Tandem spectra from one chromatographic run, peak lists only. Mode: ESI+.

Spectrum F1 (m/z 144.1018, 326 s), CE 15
strong (>30%): 103.0535 128.0576 144.1000
medium (5-30%): 131.0529

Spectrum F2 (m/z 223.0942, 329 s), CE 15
strong (>30%): 123.0136 129.9552 131.0859 133.1029 150.0134 154.9274 156.8887 167.9147 178.0352 208.0806

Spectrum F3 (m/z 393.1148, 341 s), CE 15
strong (>30%): 107.0838 126.8848 153.8442 177.0248 219.0972 220.9890 232.8336 239.9579 248.0068 263.2031 269.8668 293.0739 300.9778 302.9427 302.9809 303.8255 303.8860 304.6845 308.1367 313.8088 337.1974 387.2274

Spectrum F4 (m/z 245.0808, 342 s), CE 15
strong (>30%): 120.0799 124.0652 139.8468 141.0684 142.0657 144.9733 147.9117 166.9308 174.9839 179.0179 187.8751 188.9370 189.8692 190.0499 197.8652 201.0887

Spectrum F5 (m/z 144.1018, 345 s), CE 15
strong (>30%): 117.0598 130.0720 144.1042
medium (5-30%): 103.0567

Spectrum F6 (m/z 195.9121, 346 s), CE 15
strong (>30%): 105.0710 107.0508 111.0654 113.9406 136.0485 150.9862 153.0699 164.0040 165.0700 182.0573

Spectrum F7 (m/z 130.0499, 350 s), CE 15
strong (>30%): 115.0549

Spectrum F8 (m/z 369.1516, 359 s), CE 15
strong (>30%): 105.0708 117.0646 133.9790 142.0775 144.8539 157.1007 163.1118 165.0273 166.0248 166.9366 172.0888 176.9834 178.0695 194.1204 213.1215 249.1161 277.1861 289.0270 309.1321 311.0747 353.0939 355.1942

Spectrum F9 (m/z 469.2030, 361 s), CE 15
strong (>30%): 293.1720
medium (5-30%): 294.1759 296.1270 345.1808
weak (<5%): 194.0833 293.7318 307.3240

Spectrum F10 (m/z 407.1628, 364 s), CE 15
strong (>30%): 193.0317 233.0268 276.0694 277.0536
medium (5-30%): 109.0289 147.0260 149.0069 171.0266 175.0202 178.0094 190.0074 193.0175 199.0234 203.0163 205.0352 208.0443 217.0306 218.0041 234.0291 235.0439 277.0735 407.1624

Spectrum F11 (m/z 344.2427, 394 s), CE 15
strong (>30%): 344.2415
medium (5-30%): 108.9560 123.1143 123.1183 126.0534 133.0989 136.0774 148.9927 167.0803 180.8773 187.1157 193.0572 199.0696 208.0911 209.8806 236.0672 241.1951 246.8477 260.1511 263.8794 311.2037 315.0924

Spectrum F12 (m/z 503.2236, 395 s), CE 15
strong (>30%): 175.0369 326.1711 329.1345 329.2062 329.2165 330.1396 331.2235 420.0525
medium (5-30%): 163.1223 164.0615 176.0425 246.8896 327.1608 327.1800 328.1613 330.2080 331.1207 344.7547 358.9174 453.3285 485.2495 498.2885

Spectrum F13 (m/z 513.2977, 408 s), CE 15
strong (>30%): 110.1056 156.0715 162.1146 168.1385 201.1619 241.1559 244.8836 250.0075 260.2122 268.0887 269.0916 293.1810 328.7655 334.9814 337.1746 338.0553 339.1476 379.2415 402.1515 456.8960 460.1890 496.2300

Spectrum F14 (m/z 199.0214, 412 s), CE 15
strong (>30%): 103.0555 128.0646 131.0788 131.0838 141.0735 145.0653 145.1020 155.0895 155.1126 157.1008 173.1344 183.0885 185.1263 187.0780

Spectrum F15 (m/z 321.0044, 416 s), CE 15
strong (>30%): 106.0730 128.0658 129.0713 131.0495 133.1021 141.0585 144.0980 154.0746 157.8933 163.1453 168.0932 171.1159 175.0695 175.9954 180.1019 183.1120 190.9306 201.1604 215.1836 218.1077 220.1654 273.2569

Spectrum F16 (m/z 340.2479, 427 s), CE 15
strong (>30%): 101.1262 118.1116 127.0565 134.0894 151.1398 162.8445 182.0490 182.1781 189.8058 193.1239 210.0916 222.1844 234.0397 236.0789 245.9806 306.7760 313.6591 313.9077 316.9806 320.7733 328.7235 329.1027

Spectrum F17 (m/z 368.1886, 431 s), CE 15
strong (>30%): 149.0255
medium (5-30%): 105.0686 107.0112 127.0535 137.0402 149.0620 156.0377 157.0271 209.0736 211.1152 220.0297 267.1150 281.0932 282.0639 282.1767 287.0899 307.1743 308.1653 330.1378 331.1909 351.8803 363.0909

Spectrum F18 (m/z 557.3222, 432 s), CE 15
strong (>30%): 199.0199 382.2026 398.4195 517.2251 557.3224
medium (5-30%): 105.0688 162.1034 162.1378 163.9941 167.1067 184.0183 210.9472 245.1784 271.0172 312.9746 325.0430 381.1591 417.2038 464.0765 494.7540 501.7641 541.3142

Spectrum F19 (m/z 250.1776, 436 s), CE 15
strong (>30%): 109.0987 109.9793 112.0130 119.0831 125.0953 132.9033 135.0177 149.9074 155.0854 158.0735 167.9178 168.9244 169.0378 177.1243 180.0885 185.9265 189.1252 190.9311 217.1387 223.9563 233.1944
medium (5-30%): 140.9127

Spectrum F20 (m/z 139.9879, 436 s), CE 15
strong (>30%): 100.9563 103.0490 115.0516 124.1130 128.0636

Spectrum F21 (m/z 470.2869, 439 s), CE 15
strong (>30%): 325.1392 449.0359 470.2810
medium (5-30%): 121.0637 136.8659 138.9866 173.0950 293.1750 295.2238 296.1513 296.1902 320.8562 342.0461 354.8011 355.7403 356.2172 378.2887 391.7984 396.0087 403.8977 443.3550 453.2925

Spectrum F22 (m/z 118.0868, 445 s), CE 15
strong (>30%): 118.0855

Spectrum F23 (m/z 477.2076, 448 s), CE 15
strong (>30%): 123.0573 438.2990 477.2076
medium (5-30%): 123.0537 131.0363 144.0474 146.0607 172.0789 192.0993 258.2255 272.1999 284.2013 285.1987 286.2161 301.2271 302.2092 303.2422 312.1990 330.2054 347.2314 439.3029 460.1971

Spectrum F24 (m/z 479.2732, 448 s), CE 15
strong (>30%): 123.0555 438.2955 439.3052
medium (5-30%): 124.0616 146.0606 165.0690 173.0949 188.0844 214.0000 215.1259 221.0847 284.1964 286.2162 299.9979 303.2300 347.9727 349.2452 385.2300 422.0981 434.5112 438.3105 439.2923

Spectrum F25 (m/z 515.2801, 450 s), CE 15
strong (>30%): 339.2510 340.2539
medium (5-30%): 113.9831 124.1300 196.8025 202.7757 211.8690 259.2718 289.9854 334.0303 339.2908 341.2561 376.3232 377.8916 395.7592 399.8122 419.2359 420.0307 446.8797 478.6858 497.8552 515.2781

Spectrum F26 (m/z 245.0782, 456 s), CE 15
strong (>30%): 124.0867 135.0214 140.0070 145.0758 147.0111 160.0854 178.1221 180.1471 191.0090 219.0869

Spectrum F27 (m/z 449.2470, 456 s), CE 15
strong (>30%): 347.1464 431.2309 431.2422 432.2425 449.2460
medium (5-30%): 107.0511 123.1066 128.9527 153.0994 185.0395 188.0383 206.1559 260.9875 291.2223 307.1908 348.2851 391.2394 393.0790 431.6756 433.2436 434.5047 437.8881

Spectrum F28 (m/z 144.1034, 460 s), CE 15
strong (>30%): 128.0631 133.0657 133.0903

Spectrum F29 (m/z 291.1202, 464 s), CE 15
strong (>30%): 105.0321 108.0794 114.9015 115.0540 136.8751 138.0799 148.1163 156.0586 175.1128 178.8549 182.9366 209.1254 216.8470 273.8788
medium (5-30%): 159.1178

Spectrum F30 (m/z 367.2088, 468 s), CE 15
strong (>30%): 159.1151 163.1410 184.8910 215.8607 224.1548 240.0283 266.7949 267.1235 267.8991 269.8391 282.9583 292.8347 326.9211 327.2032 361.0434

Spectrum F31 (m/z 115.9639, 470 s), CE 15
strong (>30%): 102.8798 105.9329 108.8596 109.9378

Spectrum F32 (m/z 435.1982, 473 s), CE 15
strong (>30%): 117.0361 121.0670 132.0430 142.9355 143.0821 165.0918 182.0550 199.0250 210.1861 213.0442 249.0475 252.0470 259.1680 274.0668 294.0528 311.8267 326.8951 368.1743 368.2473 378.1953 415.1619 419.1754

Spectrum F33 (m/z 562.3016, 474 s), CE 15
strong (>30%): 562.3031
medium (5-30%): 271.1511
weak (<5%): 113.9918 137.8500 254.8724 298.1700 322.0456 346.9003 361.2054 378.3568 392.2749 421.7036 429.2725 430.3870 434.9712 441.3183 442.5207 455.3109 508.7656 511.4520 540.0631 547.7533

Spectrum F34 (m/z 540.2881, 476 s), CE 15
strong (>30%): 540.2896
medium (5-30%): 145.0179 162.1105 184.8880 271.1535 273.0573 299.7731 319.8417 364.1120 377.0544 381.2533 388.7555 405.4413 427.8247 445.9599 446.3369 459.7308 460.2077 462.4284 482.4458 502.2294 526.1596

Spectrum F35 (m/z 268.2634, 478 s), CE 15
strong (>30%): 268.2638
medium (5-30%): 139.9757 164.1300 181.8869 208.1439 222.8899 239.1890 240.0940 240.8898 243.1325 250.1182
weak (<5%): 112.1390 135.9703 144.1457 147.0408 188.9667 203.7620 213.0761 225.9394 242.9584 245.9251 249.2427

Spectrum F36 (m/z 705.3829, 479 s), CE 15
strong (>30%): 251.1100 265.1032 309.0779 319.0385 327.1068 404.3946 421.4607 445.6959 465.1439 526.3500 527.5994 534.7336 542.8471 582.7501 583.8062 619.3043 632.7772 642.2728 650.8121 662.0255 686.7734 700.9595

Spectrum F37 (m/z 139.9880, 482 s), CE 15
strong (>30%): 101.9600 104.0540 106.9814 107.9843 118.1001 119.1128 126.1648 127.0564 128.9219 133.8481 136.0996

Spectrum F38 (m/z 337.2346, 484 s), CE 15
strong (>30%): 296.3664
medium (5-30%): 337.2317
weak (<5%): 155.1397 278.1896

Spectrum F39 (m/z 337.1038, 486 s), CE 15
strong (>30%): 304.8093 337.1038
medium (5-30%): 128.9243 134.9163 155.1421 166.0951 181.1564 204.2092 205.2030 215.9760 268.0973 269.7254 270.0197 271.3060 274.3148 275.2655 276.1859 287.3001 297.8593 298.9332 304.9486 306.3589

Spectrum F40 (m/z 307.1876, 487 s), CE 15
strong (>30%): 102.0549 110.0706 142.9670 154.1575 156.8878 164.0448 166.0841 170.1479 184.8848 184.8964 203.8512 209.8784 284.1393 307.1901
medium (5-30%): 156.8915 227.8802 249.1302 250.8979 265.1608 267.0796

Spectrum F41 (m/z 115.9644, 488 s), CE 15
strong (>30%): 112.1465

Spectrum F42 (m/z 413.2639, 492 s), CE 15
strong (>30%): 110.9755 120.0820 137.0761 145.0995 151.1479 192.0677 200.8590 201.0549 256.2331 280.0504 342.8440 371.1389 373.1249 413.2676

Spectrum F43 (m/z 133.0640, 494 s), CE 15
strong (>30%): 100.0974 115.0513 117.9624 121.0445 125.9665 126.9560 127.9349

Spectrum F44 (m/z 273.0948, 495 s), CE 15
strong (>30%): 104.0688 130.0660 148.0881 166.8571 176.1051 194.0818 196.1128 213.0506 216.0892
medium (5-30%): 155.8552 175.0629 267.9080

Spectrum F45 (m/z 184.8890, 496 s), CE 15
strong (>30%): 128.0636 144.8959 167.0802

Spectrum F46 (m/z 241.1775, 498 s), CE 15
strong (>30%): 100.8538 140.1551 144.9452 156.8651 171.0301 177.9673 180.0904 183.0228 183.0392 198.1210 201.9650 205.1945 212.8145 214.1294 214.9528 227.2718 234.8729 235.8922 236.8868
medium (5-30%): 117.8606 127.0953 166.0480

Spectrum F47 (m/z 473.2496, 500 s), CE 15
strong (>30%): 155.9385 191.1087 274.8592 321.2288 323.1301 363.1914 364.8141 387.1528 393.7460 439.2917 445.9818

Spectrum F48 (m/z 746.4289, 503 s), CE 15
strong (>30%): 176.0165 746.4215 746.4381
medium (5-30%): 469.2751 515.3147
weak (<5%): 283.8458 338.1196 349.0903 454.6873 465.9614 478.8561 489.7305 516.1809 537.6517 549.6621 585.1494 631.6180 680.3877 681.9069 702.9145 713.5289 727.6069

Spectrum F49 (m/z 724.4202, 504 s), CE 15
strong (>30%): 724.4188
medium (5-30%): 549.6575
weak (<5%): 197.8196 223.0749 227.1997 291.8629 315.2333 344.0462 344.8445 368.7933 377.7950 488.0623 510.2844 534.4587 562.1949 569.3137 621.0155 635.2148 658.8755 666.2158 678.0327 715.0301

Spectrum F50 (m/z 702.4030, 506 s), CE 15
strong (>30%): 702.4030
medium (5-30%): 227.2040 459.4485 636.8641 696.7261
weak (<5%): 284.7716 330.8516 337.6655 360.2436 361.1997 370.9606 400.7987 441.0458 450.3652 499.7884 512.5798 570.6158 587.6418 605.2210 615.9085 620.6335 677.3922

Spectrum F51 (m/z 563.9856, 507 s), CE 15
strong (>30%): 563.9863
medium (5-30%): 115.9777 128.9515 137.9597 157.0769 195.9937 226.9918 264.8546 292.1974 318.2132 322.8676 368.7906 385.9864 390.0341 406.8704 436.4461 450.8030 458.6888 484.1729 540.1854 549.3500

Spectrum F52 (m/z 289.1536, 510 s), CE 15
strong (>30%): 120.0777 122.0742 124.0885 127.1454 136.0214 158.8090 163.1377 169.9458 170.0683 181.8351 202.0099 228.1436 241.0390 246.1740 248.0577 255.9089 256.8335 260.7258 260.9582 264.9858 277.9861 287.1512

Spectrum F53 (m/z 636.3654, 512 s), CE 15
strong (>30%): 636.3631
medium (5-30%): 144.9237 170.9443 227.1948 234.9467 313.1720 373.2346 415.9290 418.7459 491.4669 494.4916 494.5487 556.4875 561.0308 593.2386 611.7029 613.3186 613.3529
weak (<5%): 274.2957 315.1894 463.3076 584.6585

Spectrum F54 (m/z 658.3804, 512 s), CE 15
strong (>30%): 101.0881 140.0682 227.1974 353.6867 375.1932 395.9088 409.0255 412.8524 442.7545 470.8411 482.7225 493.5038 512.5134 512.5276 549.5869 559.7460 587.9381 627.8443 633.4286 639.3806 639.8235 639.9833

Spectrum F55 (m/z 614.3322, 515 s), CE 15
strong (>30%): 614.3325
medium (5-30%): 124.0519 155.0686 347.1643 355.0577 413.6588 497.5733 567.2939 612.3301
weak (<5%): 164.9205 165.0912 191.0292 203.7719 271.1505 361.1818 375.7042 387.2240 422.7494 433.2407 455.8017 557.1898 607.4603

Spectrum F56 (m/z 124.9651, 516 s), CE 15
strong (>30%): 124.0879

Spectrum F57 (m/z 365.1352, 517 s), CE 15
strong (>30%): 365.1350
weak (<5%): 105.0329 115.9169 119.1475 156.9280 164.9542 169.9274 190.9517 192.1473 221.7540 232.7444 277.9615 287.9979 295.8638 311.2066 314.0822 314.1065 330.0764 340.1129 342.2274 347.2917 357.1089

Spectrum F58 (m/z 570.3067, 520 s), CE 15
strong (>30%): 449.2420 504.2090 570.3046
medium (5-30%): 124.1101 183.1014 185.1169 216.8316 283.2663 302.1161 312.8772 313.1750 318.8505 357.1400 374.7697 376.7627 385.1811 410.0575 413.7202 413.8320 415.1451 456.8289 495.6635

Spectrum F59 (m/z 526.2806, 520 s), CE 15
strong (>30%): 526.2858
medium (5-30%): 133.0873 197.0792 200.8624 201.1118 274.9240 282.8777 411.1904 435.2202 477.9197 507.2612 523.2662 526.2735
weak (<5%): 125.0579 153.0921 173.9903 184.8885 283.2627 284.2622 298.8909 372.2711 419.2301

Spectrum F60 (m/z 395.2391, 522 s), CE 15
strong (>30%): 191.1592 203.9102 206.9414 211.7593 291.7748 302.7052 311.7977 315.9436 323.9345 325.7355 335.9410 346.9276 349.2323 349.2447 350.0309 353.8798 360.9653 365.1263 370.3188 395.2351 395.2446
medium (5-30%): 361.9522

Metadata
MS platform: Waters SYNAPT G2-S
